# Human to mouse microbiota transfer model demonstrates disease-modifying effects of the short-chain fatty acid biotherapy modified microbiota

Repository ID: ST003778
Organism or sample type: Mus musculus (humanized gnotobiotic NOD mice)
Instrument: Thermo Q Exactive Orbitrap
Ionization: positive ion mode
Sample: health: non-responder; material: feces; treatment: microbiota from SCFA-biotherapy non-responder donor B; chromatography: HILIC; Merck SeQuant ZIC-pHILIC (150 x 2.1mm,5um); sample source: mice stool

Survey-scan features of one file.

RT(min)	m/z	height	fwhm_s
6.08	140.0708	2.2e6	35
6.08	269.1136	1.7e6	11
6.08	334.1288	1.5e6	25
6.08	378.1183	1.4e6	38
6.08	165.0550	1.4e6	21
6.08	254.1504	1.3e6	22
6.08	198.1130	1.3e6	37
6.08	211.1081	1.3e6	44
6.08	250.1292	1.2e6	25
6.08	424.1607	1.1e6	29
6.08	101.0729	1.0e6	42
6.10	235.0605	2.5e6	52
6.10	564.1405	1.7e6	37
6.10	295.1291	1.6e6	27
6.10	183.0657	1.4e6	55
6.10	234.0767	1.4e6	69
6.10	263.1030	1.4e6	72
6.10	383.1531	1.2e6	22
6.10	378.1961	1.1e6	8
6.11	100.0685	1.4e6	9
6.11	356.1703	1.4e6	20
6.11	360.1653	1.4e6	25
6.11	304.1389	1.3e6	65
6.11	104.0707	1.3e6	80
6.13	186.0766	3.0e6	73
6.13	151.0968	2.7e6	37
6.13	276.1082	2.0e6	28
6.13	237.1238	1.7e6	24
6.14	271.0614	4.1e6	38
6.14	200.0923	2.8e6	109
6.14	201.0763	1.3e6	32
6.14	196.0610	1.2e6	72
6.14	313.1120	1.1e6	27
6.14	250.1916	1.0e6	21
6.16	294.0970	3.5e6	57
6.16	174.0766	3.5e6	64
6.16	262.1291	1.4e6	28
6.16	353.1420	1.1e6	15
6.16	276.1449	1.1e6	94
6.16	284.1261	1.0e6	26
6.17	244.1184	2.4e6	46
6.17	286.1415	2.2e6	38
6.17	408.1657	1.6e6	51
6.17	288.1431	1.5e6	45
6.17	168.1234	1.5e6	33
6.17	174.1129	1.4e6	54
6.17	276.1224	1.0e6	32
6.19	141.1138	1.5e6	43
6.20	156.0658	2.1e6	74
6.20	271.1122	1.6e6	32
6.20	547.1217	1.1e6	34
6.22	227.1028	3.4e6	74
6.22	370.1495	2.8e6	41
6.22	271.1291	1.9e6	26
6.22	168.1135	1.5e6	35
6.23	325.1532	1.2e6	15
6.25	309.0376	3.9e6	58
6.25	284.1122	2.2e6	83
6.25	241.1184	1.3e6	38
6.25	314.1591	1.1e6	15
6.26	225.0764	2.3e6	78
6.26	326.1232	1.9e6	35
6.26	100.0690	1.8e6	15
6.26	231.0868	1.4e6	65
6.28	166.0867	1.4e6	76
6.29	158.0816	4.2e6	72
6.29	283.1412	3.6e6	76
6.29	192.0695	2.2e6	46
6.29	176.0922	1.4e6	26
6.29	100.0704	1.3e6	5
6.29	200.1481	1.2e6	16
6.31	100.0640	1.6e6	25
6.31	255.0190	1.1e6	15
6.32	255.1182	1.2e6	7
6.34	255.0936	1.2e6	25
6.36	192.1388	1.3e6	102
6.37	338.1396	1.4e6	59
6.37	255.0435	1.4e6	11
6.42	294.0670	4.2e6	74
6.46	334.0898	1.7e6	55
6.51	169.0975	1.2e6	69
6.52	134.0814	1.6e6	85
6.55	130.1593	1.2e6	90
6.57	100.0704	1.1e6	9
6.64	440.2777	1.8e6	31
6.64	100.0690	1.4e6	31
6.78	271.0593	1.9e6	17
6.80	255.0216	1.4e6	5
6.83	277.0475	1.7e6	32
6.84	452.1538	1.1e6	47
6.93	182.0795	4.0e6	57
6.98	100.0703	1.1e6	12
7.06	155.0818	4.2e6	74
7.06	100.0874	1.4e6	15
7.07	100.0841	1.3e6	13
7.10	186.0939	1.4e6	47
7.13	100.0822	1.1e6	23
7.41	276.1961	1.8e6	71
7.43	231.1708	2.5e6	14
7.44	146.9807	1.7e6	15
7.46	271.0604	2.3e6	20
7.47	144.9825	3.5e6	19
7.47	405.2176	1.5e6	6
7.49	630.2984	3.2e6	7
7.49	240.0694	1.5e6	6
7.49	411.1928	1.5e6	13
7.49	373.2744	1.4e6	7
7.49	292.2121	1.2e6	4
7.50	351.1549	3.2e6	14
7.50	362.2539	2.2e6	6
7.50	452.3219	1.9e6	61
7.50	355.2639	1.5e6	6
7.50	319.1411	1.2e6	4
7.50	302.2086	1.1e6	5
7.52	279.1348	3.2e6	20
7.52	295.1080	1.7e6	5
7.52	510.3275	1.2e6	5
7.53	362.2176	2.7e6	5
7.53	436.2698	1.4e6	5
7.55	239.1395	3.6e6	13
7.55	524.3724	3.1e6	6
7.55	245.1866	2.2e6	6
7.55	584.2769	2.1e6	8
7.55	606.3174	1.6e6	7
7.55	238.0717	1.4e6	14
7.56	522.3565	4.2e6	6
7.56	520.3404	3.1e6	5
7.56	568.3412	2.9e6	7
7.56	453.8457	1.9e6	9
7.58	307.1514	1.9e6	7
7.58	378.1186	1.7e6	18
7.58	557.3010	1.5e6	10
7.58	174.1131	1.4e6	8
7.58	406.1495	1.3e6	5
7.59	281.0924	5.6e6	6
7.59	482.3615	3.2e6	6
7.59	320.1127	1.9e6	12
7.59	381.1663	1.7e6	14
7.59	378.1553	1.4e6	5
7.59	405.1666	1.4e6	16
7.59	422.1451	1.4e6	11
7.59	165.0550	1.3e6	11
7.59	394.1500	1.2e6	5
7.59	395.1823	1.1e6	9
7.61	302.3059	5.1e6	10
7.61	352.1379	4.7e6	7
7.61	266.1244	4.7e6	6
7.61	354.1553	4.4e6	7
7.61	374.2456	4.1e6	6
7.61	322.1281	3.2e6	11
7.61	362.1235	3.2e6	31
7.61	330.1542	3.1e6	14
7.61	651.3618	3.0e6	10
7.61	292.1180	2.9e6	11
7.61	323.1244	2.5e6	6
7.61	361.1401	2.5e6	8
7.61	600.2718	2.4e6	6
7.61	364.1387	2.4e6	9
7.61	348.1450	2.3e6	8
7.61	208.0975	2.2e6	14
7.61	468.1869	2.1e6	12
7.61	278.1020	2.0e6	17
7.61	350.1235	1.9e6	24
7.61	512.2042	1.9e6	10
7.61	379.1505	1.9e6	41
7.61	321.1448	1.8e6	56
7.61	293.1498	1.8e6	8
7.61	366.1548	1.7e6	7
7.61	307.1294	1.7e6	12
7.61	278.1393	1.7e6	7
7.61	380.1718	1.7e6	5
7.61	622.3146	1.6e6	9
7.61	234.1522	1.6e6	14
7.61	466.1717	1.6e6	6
7.61	301.1399	1.6e6	6
7.61	412.3054	1.6e6	5
7.61	300.2904	1.5e6	5
7.61	424.1608	1.4e6	6
7.61	339.1355	1.3e6	4
7.61	356.1706	1.3e6	7
7.61	334.1291	1.2e6	64
7.61	227.0924	1.2e6	4
7.61	262.0940	1.1e6	14
7.61	345.1451	1.1e6	10
7.61	438.1759	1.1e6	8
7.61	132.1023	1.0e6	8
7.62	340.1381	5.4e6	22
7.62	155.0819	5.4e6	4
7.62	243.0871	5.0e6	5
7.62	310.1286	5.0e6	26
7.62	426.2626	4.9e6	4
7.62	456.3326	4.8e6	3
7.62	310.1476	4.5e6	6
7.62	206.1183	4.5e6	5
7.62	326.2693	4.3e6	5
7.62	473.2141	4.2e6	5
7.62	430.3169	4.2e6	5
7.62	231.1707	4.2e6	5
7.62	370.1494	3.6e6	60
7.62	336.2522	3.5e6	5
7.62	287.1395	3.4e6	6
7.62	168.1137	3.4e6	5
7.62	452.3127	3.4e6	4
7.62	296.1491	3.3e6	6
7.62	368.1696	3.3e6	6
7.62	372.1655	3.2e6	6
7.62	309.1435	3.2e6	5
7.62	400.2700	3.2e6	5
7.62	263.1394	3.1e6	10
7.62	300.1433	3.1e6	56
7.62	337.1764	3.0e6	7
7.62	306.1336	3.0e6	6
7.62	254.1390	3.0e6	15
7.62	301.1190	2.9e6	6
7.62	336.1449	2.7e6	7
7.62	308.1488	2.6e6	6
7.62	290.1393	2.5e6	4
7.62	396.1658	2.5e6	13
7.62	220.0978	2.5e6	10
7.62	264.1235	2.4e6	10
7.62	428.3011	2.4e6	4
7.62	338.1374	2.4e6	5
7.62	266.1392	2.4e6	5
7.62	308.2587	2.3e6	5
7.62	408.1658	2.3e6	8
7.62	282.1817	2.1e6	4
7.62	349.1748	2.1e6	6
7.62	286.1282	2.1e6	18
7.62	265.1553	2.1e6	5
7.62	379.1028	2.0e6	10
7.62	269.1500	1.9e6	9
7.62	200.1401	1.9e6	5
7.62	178.0868	1.8e6	12
7.62	444.2959	1.8e6	4
7.62	304.1185	1.8e6	12
7.62	338.1606	1.8e6	9
7.62	228.1346	1.7e6	7
7.62	276.1233	1.7e6	31
7.62	337.1403	1.7e6	15
7.62	246.1129	1.6e6	5
7.62	401.2068	1.6e6	5
7.62	360.1913	1.6e6	6
7.62	448.2795	1.5e6	4
7.62	397.2337	1.5e6	4
7.62	319.1662	1.5e6	4
7.62	520.2798	1.4e6	5
7.62	250.1296	1.4e6	7
7.62	253.1552	1.4e6	19
7.62	212.1285	1.4e6	7
7.62	392.1349	1.4e6	9
7.62	407.1819	1.4e6	10
7.62	293.2118	1.3e6	6
7.62	431.1821	1.3e6	12
7.62	298.0959	1.3e6	6
7.62	447.1778	1.3e6	9
7.62	285.1229	1.3e6	6
7.62	280.1548	1.2e6	5
7.62	377.1362	1.2e6	12
7.62	208.1339	1.1e6	5
7.62	298.1428	1.1e6	7
7.62	533.3277	1.1e6	8
7.62	305.1507	1.1e6	7
7.62	415.1863	1.1e6	10
7.64	460.2917	4.5e6	10
7.64	541.2670	4.1e6	5
7.64	255.1340	4.1e6	22
7.64	283.1655	4.0e6	7
7.64	542.2718	3.5e6	12
7.64	217.1553	3.3e6	12
7.64	323.1599	3.2e6	10
7.64	336.1647	3.1e6	5
7.64	330.2644	2.9e6	6
7.64	366.1301	2.9e6	7
7.64	280.1178	2.8e6	12
7.64	384.1645	2.7e6	7
7.64	432.2422	2.4e6	5
7.64	365.1712	2.4e6	7
7.64	359.2294	2.4e6	7
7.64	434.2588	2.2e6	5
7.64	283.1283	2.2e6	14
7.64	262.1076	2.2e6	11
7.64	392.2121	2.1e6	12
7.64	224.1285	2.1e6	5
7.64	416.3376	2.1e6	5
7.64	277.1185	2.1e6	15
7.64	250.1443	2.0e6	9
7.64	484.3035	1.9e6	6
7.64	325.1767	1.9e6	8
7.64	355.1868	1.9e6	14
7.64	316.2854	1.9e6	9
7.64	287.1973	1.8e6	5
7.64	416.2649	1.8e6	4
7.64	388.1601	1.8e6	59
7.64	333.1850	1.7e6	11
7.64	333.1448	1.7e6	9
7.64	275.1609	1.7e6	5
7.64	449.1926	1.7e6	11
7.64	550.2942	1.6e6	5
7.64	448.2298	1.6e6	21
7.64	435.1781	1.6e6	40
7.64	385.1613	1.6e6	15
7.64	375.1899	1.6e6	9
7.64	273.1229	1.6e6	6
7.64	124.0760	1.6e6	7
7.64	345.2140	1.6e6	6
7.64	268.1301	1.6e6	10
7.64	327.1060	1.5e6	29
7.64	127.0503	1.5e6	9
7.64	242.1391	1.5e6	11
7.64	332.2798	1.5e6	22
7.64	431.2143	1.5e6	5
7.64	198.1131	1.5e6	15
7.64	423.1778	1.5e6	17
7.64	398.1813	1.4e6	6
7.64	421.1625	1.4e6	10
7.64	389.1704	1.4e6	12
7.64	347.1607	1.4e6	7
7.64	218.1393	1.4e6	29
7.64	437.1927	1.4e6	10
7.64	302.1030	1.2e6	11
7.64	331.1297	1.1e6	13
7.64	352.1883	1.1e6	11
7.64	330.2036	1.0e6	6
7.65	317.1135	4.6e6	13
7.65	556.2984	4.1e6	13
7.65	310.0912	4.0e6	12
7.65	325.1388	3.9e6	32
7.65	409.1639	3.2e6	10
7.65	210.1131	3.0e6	9
7.65	329.1141	2.9e6	11
7.65	197.0927	2.9e6	14
7.65	358.1493	2.4e6	44
7.65	353.1708	2.2e6	10
7.65	153.0663	2.1e6	9
7.65	464.2041	2.0e6	5
7.65	466.2910	1.9e6	6
7.65	335.1821	1.9e6	6
7.65	292.1392	1.8e6	8
7.65	363.1551	1.8e6	34
7.65	296.1337	1.8e6	9
7.65	350.2082	1.7e6	6
7.65	304.1877	1.7e6	10
7.65	444.2132	1.6e6	6
7.65	437.2501	1.5e6	5
7.65	350.1733	1.5e6	14
7.65	288.1928	1.4e6	9
7.65	300.1925	1.3e6	8
7.65	309.1792	1.2e6	15
7.65	343.1292	1.2e6	20
7.65	272.1254	1.2e6	31
7.65	373.1750	1.2e6	9
7.65	237.1349	1.1e6	8
7.65	404.1917	1.1e6	16
7.67	267.1345	4.5e6	15
7.67	327.1543	3.9e6	9
7.67	549.2936	2.8e6	9
7.67	479.2137	2.6e6	10
7.67	186.1132	2.3e6	32
7.67	313.1188	2.2e6	11
7.67	261.1452	1.5e6	13
7.67	274.1767	1.2e6	5
7.68	367.1500	5.0e6	11
7.68	225.1238	4.9e6	10
7.68	258.1344	4.8e6	13
7.68	193.1229	3.8e6	6
7.68	266.1025	3.4e6	55
7.68	341.1707	2.9e6	26
7.68	216.1236	2.8e6	21
7.68	395.0978	2.6e6	11
7.68	265.1185	2.3e6	70
7.68	318.3008	2.2e6	14
7.68	321.2177	2.2e6	8
7.68	335.1617	2.2e6	15
7.68	235.1697	1.7e6	5
7.68	281.1146	1.6e6	15
7.68	258.1228	1.6e6	11
7.68	297.1576	1.5e6	8
7.68	366.1773	1.4e6	32
7.68	195.0660	1.4e6	14
7.68	133.1015	1.0e6	4
7.70	248.0924	5.6e6	9
7.70	283.1082	4.5e6	9
7.70	658.1983	3.6e6	24
7.70	282.1332	3.0e6	59
7.70	253.1803	3.0e6	7
7.70	222.0773	2.5e6	11
7.70	345.1112	2.4e6	24
7.70	415.1278	2.3e6	10
7.70	263.1031	1.8e6	15
7.70	248.1034	1.7e6	5
7.70	365.1919	1.5e6	15
7.70	200.1289	1.4e6	9
7.70	230.1586	1.2e6	21
7.70	311.1239	1.2e6	96
7.70	247.1289	1.0e6	10
7.71	156.0660	2.9e6	6
7.71	142.0980	2.6e6	9
7.71	264.1087	2.2e6	9
7.71	511.3291	2.2e6	13
7.71	331.1506	1.8e6	67
